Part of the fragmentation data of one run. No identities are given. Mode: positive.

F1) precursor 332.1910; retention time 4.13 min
- big peaks (>50%): 269.186
- mid-size peaks (15-50%): 131.092, 147.089, 159.113, 178.054, 193.110, 195.116, 229.161, 234.120, 239.187, 241.156, 241.199, 251.178, 259.201, 269.208, 314.181, 314.196, 332.188

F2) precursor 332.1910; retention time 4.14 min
- big peaks (>50%): 259.209, 269.197
- mid-size peaks (15-50%): 137.094, 145.071, 149.096, 159.120, 163.054, 170.074, 187.119, 191.105, 229.055, 231.137, 231.150, 241.195, 241.212, 269.183, 287.204, 303.114

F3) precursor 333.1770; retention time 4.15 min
- big peaks (>50%): 231.174, 233.133, 252.120, 269.196, 316.192, 316.227
- mid-size peaks (15-50%): 91.056, 107.086, 145.073, 149.023, 159.117, 183.125, 207.110, 234.111, 235.089, 241.192, 251.151, 287.215

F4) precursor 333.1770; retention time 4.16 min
- big peaks (>50%): 234.121
- mid-size peaks (15-50%): 97.103, 108.088, 110.104, 120.078, 154.086, 202.164, 219.107, 234.105, 241.190, 241.201, 245.124, 264.020, 283.086, 287.201, 288.203, 298.178, 333.176

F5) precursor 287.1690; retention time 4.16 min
- big peaks (>50%): 131.093, 145.110, 156.051, 174.128, 175.134, 177.123, 203.128, 213.128, 220.182, 226.049, 270.145, 273.180
- mid-size peaks (15-50%): 171.127, 182.102, 199.150, 242.079, 260.194, 270.182

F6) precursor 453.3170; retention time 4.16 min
- big peaks (>50%): 322.249, 435.335
- mid-size peaks (15-50%): 209.165, 436.338
- small peaks (<15%): 113.106, 114.090, 191.156, 226.185, 226.195, 227.175, 228.155, 277.145, 323.258, 339.276, 339.286, 340.255, 340.269, 341.254

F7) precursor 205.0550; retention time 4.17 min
- big peaks (>50%): 115.054, 141.070, 169.066, 187.077
- mid-size peaks (15-50%): 91.055, 116.059, 128.063, 129.068, 131.086, 141.078, 145.069, 159.077
- small peaks (<15%): 116.068, 117.069, 130.071, 159.086, 170.069, 191.075

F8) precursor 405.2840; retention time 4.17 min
- big peaks (>50%): 100.111, 114.092, 213.198, 219.167, 220.183, 220.200, 276.723, 333.267, 347.177, 389.190
- mid-size peaks (15-50%): 110.065, 171.119, 196.181, 209.164, 326.285, 361.165, 370.194, 388.212

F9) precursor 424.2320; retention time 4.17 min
- big peaks (>50%): 309.197
- mid-size peaks (15-50%): 120.082, 131.047, 310.215
- small peaks (<15%): 146.058, 209.098, 215.123, 222.127, 243.114, 250.123, 251.122, 261.126, 267.153, 310.195, 321.147, 342.139, 366.193, 385.163

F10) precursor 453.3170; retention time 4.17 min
- big peaks (>50%): 322.248, 435.333
- mid-size peaks (15-50%): 114.093, 209.162, 436.339
- small peaks (<15%): 72.092, 151.044, 159.084, 228.163, 231.131, 287.076, 306.040, 310.070, 323.245, 323.268, 377.092, 418.154, 436.151

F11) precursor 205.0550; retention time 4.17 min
- big peaks (>50%): 91.056, 115.054, 187.075
- mid-size peaks (15-50%): 116.065, 117.070, 128.063, 129.070, 131.082, 131.090, 141.070, 145.064, 159.080, 169.063, 187.086
- small peaks (<15%): 116.056, 127.056, 143.088, 159.089

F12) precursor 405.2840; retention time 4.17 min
- big peaks (>50%): 96.080, 114.091, 142.085, 173.062, 250.137, 276.727, 285.236, 326.274, 333.275, 347.168, 348.175, 359.725
- mid-size peaks (15-50%): 149.023, 172.158, 226.176, 306.128, 333.293, 361.150

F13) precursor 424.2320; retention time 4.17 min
- big peaks (>50%): 309.196
- mid-size peaks (15-50%): 131.044, 250.123, 310.201
- small peaks (<15%): 70.067, 120.081, 131.053, 146.063, 173.102, 191.085, 218.125, 235.158, 275.157, 312.096, 365.186, 366.190, 385.164, 406.217

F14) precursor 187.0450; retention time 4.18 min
- big peaks (>50%): 115.055
- mid-size peaks (15-50%): 91.053, 91.062, 116.061, 128.061, 128.071, 129.079, 131.085, 141.071
- small peaks (<15%): 100.958, 118.075, 127.061, 129.071, 161.043, 167.081, 169.062, 172.101, 172.115

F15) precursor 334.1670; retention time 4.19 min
- big peaks (>50%): 234.112
- mid-size peaks (15-50%): 234.120, 252.122, 288.200
- small peaks (<15%): 95.090, 107.091, 146.067, 149.099, 151.078, 206.128, 234.144, 235.117, 253.134, 263.079, 298.204, 316.186, 316.199, 316.231

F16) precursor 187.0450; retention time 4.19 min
- big peaks (>50%): 115.054
- mid-size peaks (15-50%): 91.055, 117.073, 128.066, 131.085
- small peaks (<15%): 116.050, 116.057, 116.062, 116.072, 127.053, 127.060, 129.071, 131.052, 141.066, 143.079, 144.062, 145.061, 169.071

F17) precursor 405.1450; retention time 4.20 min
- big peaks (>50%): 347.166, 388.184
- mid-size peaks (15-50%): 107.051, 140.080, 149.025, 159.059, 187.069, 210.148, 210.165, 220.179, 220.191, 227.182, 230.221, 276.723, 277.249, 324.259, 343.296, 388.196

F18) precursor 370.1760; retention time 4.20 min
- big peaks (>50%): 114.101, 121.090, 175.094, 215.052, 269.097, 275.177, 312.205
- mid-size peaks (15-50%): 112.087, 120.094, 146.070, 176.065, 176.083, 267.107, 289.057, 310.176, 314.182, 329.186, 335.148

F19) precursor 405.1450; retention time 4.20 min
- big peaks (>50%): 347.167, 388.179
- mid-size peaks (15-50%): 114.092, 348.180
- small peaks (<15%): 120.088, 135.110, 206.133, 210.153, 220.186, 231.221, 255.135, 276.728, 284.127, 306.138, 310.051, 323.095, 333.265, 388.231

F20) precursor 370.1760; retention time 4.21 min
- big peaks (>50%): 270.122, 352.188, 353.194, 353.208
- mid-size peaks (15-50%): 98.100, 99.078, 100.060, 100.112, 114.089, 115.043, 140.993, 191.110, 197.090, 215.050, 215.058, 283.140, 309.201, 329.194

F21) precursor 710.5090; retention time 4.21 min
- big peaks (>50%): 710.520
- small peaks (<15%): 89.062, 175.094, 208.117, 323.230, 375.217, 383.671, 441.670, 453.349, 470.368, 510.659, 535.246, 566.420, 611.882, 640.174, 668.260, 692.507, 693.495

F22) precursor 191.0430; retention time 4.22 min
- big peaks (>50%): 151.056, 164.061
- mid-size peaks (15-50%): 91.062, 121.083, 121.099, 132.071, 134.108, 151.050, 163.128, 165.068, 175.038
- small peaks (<15%): 72.080, 105.069, 121.065, 127.056, 131.073, 150.048, 163.058

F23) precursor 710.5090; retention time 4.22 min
- big peaks (>50%): 710.517
- small peaks (<15%): 111.042, 117.055, 227.178, 337.167, 354.238, 453.345, 464.206, 470.369, 523.944, 551.802, 580.409, 595.246, 665.339, 692.498, 693.222, 693.524, 694.495

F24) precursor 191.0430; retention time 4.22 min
- big peaks (>50%): 133.022, 151.054, 164.063
- mid-size peaks (15-50%): 68.985, 89.045, 103.064, 107.073, 133.081, 134.060, 149.083, 150.051, 150.071, 150.093, 163.035, 163.052, 165.069, 165.078, 176.077

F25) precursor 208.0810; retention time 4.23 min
- big peaks (>50%): 84.961, 193.089
- mid-size peaks (15-50%): 192.077, 192.088, 194.092, 206.097
- small peaks (<15%): 78.049, 79.060, 91.056, 122.066, 141.070, 166.076, 168.084, 180.080, 181.089, 181.097, 190.065, 194.081

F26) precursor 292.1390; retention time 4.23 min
- big peaks (>50%): 208.116
- mid-size peaks (15-50%): 193.087, 277.150
- small peaks (<15%): 146.098, 195.116, 207.106, 209.114, 211.074, 214.163, 218.094, 234.127, 244.121, 249.124, 258.129, 263.101, 272.140, 274.160, 277.135

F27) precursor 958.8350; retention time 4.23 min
- big peaks (>50%): 798.336, 883.435, 939.807, 942.415, 955.203, 955.422, 955.808
- mid-size peaks (15-50%): 650.894, 685.690, 701.570, 704.203, 776.264, 805.921, 840.784, 938.026, 950.784, 955.392, 957.312

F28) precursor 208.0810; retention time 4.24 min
- big peaks (>50%): 84.961, 192.082, 193.088
- mid-size peaks (15-50%): 167.074, 194.090
- small peaks (<15%): 149.062, 152.060, 165.071, 166.067, 167.084, 168.085, 180.083, 181.079, 181.091, 191.073, 194.077, 205.092, 206.102

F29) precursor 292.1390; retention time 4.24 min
- big peaks (>50%): 208.114
- mid-size peaks (15-50%): 193.089, 277.147, 277.158, 278.152
- small peaks (<15%): 82.057, 93.037, 149.028, 157.103, 164.115, 193.096, 206.095, 208.101, 209.111, 209.121, 221.145, 258.132, 274.158

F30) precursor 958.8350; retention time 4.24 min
- big peaks (>50%): 474.297, 955.414
- mid-size peaks (15-50%): 679.079, 791.392, 871.380, 878.192, 897.376, 912.177, 939.753, 941.611, 946.000, 951.012, 953.194, 953.236, 954.409, 955.601, 955.787, 956.014

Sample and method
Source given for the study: cover crops
Preparation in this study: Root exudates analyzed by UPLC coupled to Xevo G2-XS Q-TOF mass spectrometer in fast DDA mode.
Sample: material: root exudate
Study: CoverCrop RootExudates LCMS/MS DDA
